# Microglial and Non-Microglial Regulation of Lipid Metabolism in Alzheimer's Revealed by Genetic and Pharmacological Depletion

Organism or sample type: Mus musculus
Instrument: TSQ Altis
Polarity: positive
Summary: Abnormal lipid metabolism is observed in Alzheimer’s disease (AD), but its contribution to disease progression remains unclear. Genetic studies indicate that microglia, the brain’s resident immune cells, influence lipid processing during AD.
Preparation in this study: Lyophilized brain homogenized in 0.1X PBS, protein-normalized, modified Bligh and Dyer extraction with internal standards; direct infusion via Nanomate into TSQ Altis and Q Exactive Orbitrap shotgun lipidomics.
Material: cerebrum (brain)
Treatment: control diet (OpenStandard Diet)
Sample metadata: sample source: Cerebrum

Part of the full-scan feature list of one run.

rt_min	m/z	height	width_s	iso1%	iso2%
0.15	496.0	3.3e4	6	-	-
0.19	496.3	4.1e5	5	-	-
0.20	351.2	1.2e6	3	-	-
0.20	454.4	1.8e5	4	-	-
0.20	560.9	4.1e4	11	-	-
0.24	555.9	4.2e4	6	-	-
0.24	440.6	2.4e4	6	-	-
0.27	455.4	5.3e5	3	24	-
0.27	430.5	6.2e4	5	-	-
0.27	599.5	3.9e4	6	-	-
0.28	515.3	2.4e5	4	-	-
0.28	562.3	6.8e4	12	-	-
0.29	362.3	3.7e5	3	-	-
0.29	573.1	4.6e4	6	-	-
0.29	412.4	3.4e4	8	-	-
0.31	428.2	6.9e4	4	-	-
0.32	225.1	7.5e5	3	-	-
0.32	348.2	6.5e5	3	-	-
0.32	374.3	5.2e4	3	-	-
0.32	512.5	4.5e4	6	-	-
0.33	436.6	2.8e4	7	-	-
0.35	309.2	1.2e6	3	-	-
0.35	308.3	2.2e5	3	-	-
0.37	584.5	7.3e4	5	-	-
0.39	484.3	6.0e4	6	-	-
0.43	399.3	8.6e5	3	-	-
0.43	293.1	6.5e5	4	-	-
0.43	292.2	3.2e5	3	-	-
0.43	398.3	3.0e5	3	-	-
0.45	464.4	2.6e5	3	-	-
0.45	465.3	2.3e5	3	-	-
0.47	469.2	2.8e5	3	-	-
